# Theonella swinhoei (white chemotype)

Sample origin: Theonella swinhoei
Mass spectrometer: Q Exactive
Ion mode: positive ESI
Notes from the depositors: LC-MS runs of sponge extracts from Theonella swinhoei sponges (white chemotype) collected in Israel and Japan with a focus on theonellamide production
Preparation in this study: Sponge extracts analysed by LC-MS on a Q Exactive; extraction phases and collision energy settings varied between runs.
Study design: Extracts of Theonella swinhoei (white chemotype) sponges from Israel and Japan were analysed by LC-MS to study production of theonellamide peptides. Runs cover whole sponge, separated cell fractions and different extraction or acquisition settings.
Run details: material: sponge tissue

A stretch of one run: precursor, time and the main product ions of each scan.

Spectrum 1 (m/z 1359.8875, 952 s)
104.107 : 1, 459.248 : 1, 495.326 : 3, 691.437 : 14, 691.550 : 1
692.450 : 2, 887.549 : 2, 1075.651 : 3, 1076.661 : 1, 1133.708 : 3
1134.689 : 2, 1163.782 : 2, 1359.888 : 100

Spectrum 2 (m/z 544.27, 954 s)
86.097 : 5, 104.107 : 60, 184.073 : 100, 185.077 : 5, 526.328 : 9

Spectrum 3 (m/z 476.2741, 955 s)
104.107 : 19, 120.966 : 8, 166.062 : 5, 184.073 : 29, 313.273 : 14
415.221 : 17, 416.225 : 5, 419.253 : 82, 420.256 : 20, 433.232 : 100
434.234 : 24, 476.275 : 4

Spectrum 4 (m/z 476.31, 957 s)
104.107 : 6, 184.073 : 10, 415.220 : 9, 419.253 : 100, 420.256 : 23
433.232 : 47, 434.235 : 12

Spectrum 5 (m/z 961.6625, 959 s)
104.107 : 39, 184.073 : 100, 185.077 : 5, 490.328 : 10, 508.339 : 38
509.342 : 9

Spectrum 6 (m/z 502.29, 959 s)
104.107 : 6, 120.966 : 4, 184.073 : 6, 325.273 : 8, 427.221 : 22
428.224 : 4, 445.232 : 100, 446.235 : 22, 502.290 : 5

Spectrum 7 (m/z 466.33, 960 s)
155.010 : 8, 168.078 : 41, 294.279 : 6, 294.315 : 28, 295.318 : 8
311.257 : 6, 312.325 : 17, 325.273 : 100, 326.277 : 24, 448.320 : 18
449.323 : 5, 466.329 : 20

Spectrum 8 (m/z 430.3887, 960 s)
85.029 : 7, 311.294 : 100, 312.297 : 23, 430.388 : 25

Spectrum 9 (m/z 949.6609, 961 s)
104.107 : 18, 184.073 : 100, 185.077 : 6, 478.329 : 4, 496.339 : 16
497.343 : 4

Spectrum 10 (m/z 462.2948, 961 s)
184.073 : 5, 387.227 : 14, 388.232 : 5, 405.237 : 100, 406.240 : 21

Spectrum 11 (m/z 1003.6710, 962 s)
104.107 : 36, 184.073 : 100, 185.077 : 5, 490.328 : 5, 496.339 : 11
508.338 : 21, 509.342 : 6

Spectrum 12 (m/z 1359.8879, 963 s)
104.107 : 3, 465.252 : 1, 471.249 : 2, 495.331 : 3, 530.325 : 1
691.438 : 12, 691.551 : 1, 692.441 : 3, 887.545 : 3, 1075.657 : 3
1076.655 : 2, 1133.696 : 3, 1134.704 : 2, 1163.784 : 1, 1359.888 : 100

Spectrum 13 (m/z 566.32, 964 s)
86.097 : 10, 104.107 : 83, 105.111 : 5, 120.966 : 4, 146.982 : 18
184.073 : 6, 207.998 : 22, 383.256 : 8, 507.248 : 100, 508.251 : 28
566.321 : 14

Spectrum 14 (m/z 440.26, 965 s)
105.034 : 5, 123.044 : 4, 129.055 : 7, 147.065 : 6, 191.106 : 100
192.110 : 12, 215.127 : 17, 301.200 : 8, 405.226 : 12

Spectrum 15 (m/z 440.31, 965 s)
105.034 : 6, 123.044 : 4, 129.055 : 8, 147.065 : 5, 191.106 : 100
192.110 : 13, 215.127 : 17, 301.200 : 8, 405.226 : 12

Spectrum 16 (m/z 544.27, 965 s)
86.097 : 5, 104.107 : 57, 184.073 : 100, 185.076 : 5, 359.257 : 16
360.261 : 4, 526.329 : 8

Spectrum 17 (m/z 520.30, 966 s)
86.097 : 4, 104.107 : 38, 184.073 : 100, 185.077 : 5, 477.258 : 6
502.328 : 7

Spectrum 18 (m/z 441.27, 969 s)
69.071 : 4, 76.076 : 6, 105.034 : 6, 123.044 : 5, 129.055 : 6
147.065 : 8, 191.106 : 100, 192.110 : 18, 215.127 : 16, 301.200 : 8
405.226 : 12, 406.230 : 4

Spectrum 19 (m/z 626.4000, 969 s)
185.098 : 5, 202.064 : 6, 523.335 : 4, 582.408 : 100, 583.411 : 43
626.398 : 30

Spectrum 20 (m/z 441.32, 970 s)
69.045 : 5, 69.071 : 4, 76.076 : 12, 85.029 : 4, 105.034 : 7
123.044 : 5, 129.055 : 7, 147.065 : 8, 191.106 : 100, 192.110 : 18
209.117 : 4, 215.127 : 15, 301.201 : 7, 405.226 : 11, 406.230 : 5

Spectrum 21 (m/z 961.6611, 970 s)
104.107 : 50, 184.073 : 100, 185.077 : 4, 490.328 : 14, 508.339 : 49
509.342 : 13

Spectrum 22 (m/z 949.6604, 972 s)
104.107 : 37, 184.073 : 100, 478.329 : 10, 496.339 : 41, 497.342 : 9

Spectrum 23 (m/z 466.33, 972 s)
104.107 : 4, 155.010 : 9, 168.078 : 77, 184.073 : 5, 294.280 : 4
294.315 : 44, 295.320 : 13, 311.257 : 9, 312.326 : 30, 313.329 : 7
325.273 : 100, 326.277 : 22, 327.289 : 7, 385.292 : 8, 392.290 : 6
448.319 : 28, 449.321 : 9, 466.328 : 34

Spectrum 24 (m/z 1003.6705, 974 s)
86.097 : 5, 104.107 : 50, 184.073 : 100, 185.076 : 5, 478.329 : 5
490.328 : 6, 496.339 : 22, 497.341 : 5, 508.339 : 26, 509.341 : 6

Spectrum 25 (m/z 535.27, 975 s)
86.097 : 4, 104.107 : 18, 184.073 : 100, 535.269 : 54

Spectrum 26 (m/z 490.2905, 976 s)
72.081 : 8, 95.086 : 4, 120.966 : 79, 145.997 : 6, 164.008 : 85
166.063 : 11, 168.077 : 5, 195.003 : 4, 327.289 : 100, 328.292 : 25
349.270 : 6, 429.238 : 4, 431.254 : 23, 432.258 : 5, 433.232 : 11
447.247 : 83, 448.250 : 20, 490.290 : 5

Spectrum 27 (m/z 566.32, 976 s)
86.097 : 11, 104.107 : 77, 105.111 : 4, 146.982 : 22, 184.073 : 5
207.998 : 21, 383.256 : 6, 507.248 : 100, 508.250 : 26, 566.321 : 13

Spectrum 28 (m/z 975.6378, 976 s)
104.107 : 48, 184.073 : 100, 185.077 : 4, 490.329 : 7, 496.340 : 6
508.339 : 37, 509.343 : 9

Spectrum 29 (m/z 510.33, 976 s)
86.097 : 4, 104.107 : 43, 105.110 : 9, 184.073 : 100, 185.077 : 27
186.077 : 5, 299.257 : 9, 491.332 : 9

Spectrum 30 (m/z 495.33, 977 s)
72.081 : 5, 104.107 : 40, 184.073 : 100, 325.273 : 4, 478.328 : 11
